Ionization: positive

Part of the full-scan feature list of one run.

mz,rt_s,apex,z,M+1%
647.433,911,1.8e1,-,-
622.624,912,3.3e1,-,-
568.585,912,2.8e1,-,-
163.994,912,2.1e1,-,-
113.517,912,1.7e1,-,-
605.582,912,1.3e1,-,-
659.620,912,1.2e1,-,-
100.959,912,3.0e1,-,-
188.980,912,1.2e1,-,-
354.934,912,1.2e1,-,-
620.612,913,3.6e1,-,-
510.390,913,1.9e1,-,-
159.968,913,1.5e1,-,-
447.262,913,1.4e1,-,-
338.348,913,1.2e1,-,-
661.646,913,1.1e1,-,-
568.580,914,3.3e1,-,-
593.593,914,2.4e1,-,-
619.603,914,1.4e1,-,-
556.569,914,1.4e1,-,-
632.612,914,3.6e1,-,-
644.633,914,1.7e1,-,-
927.248,914,1.6e1,-,-
682.166,914,1.5e1,-,-
124.966,914,1.2e1,-,-
138.981,915,3.8e1,-,-
241.883,915,3.4e1,-,-
156.988,915,2.9e1,-,-
546.505,915,2.4e1,-,-
313.908,915,2.3e1,-,-
101.964,915,1.8e1,-,-
389.819,915,1.2e1,-,-
483.479,915,1.1e1,-,-
101.009,915,4.5e1,-,-
510.505,915,3.7e1,-,-
110.945,915,1.9e1,-,-
611.644,915,1.2e1,-,-
149.024,915,9.1e0,-,-
604.579,916,3.3e1,-,-
660.642,916,2.2e1,-,-
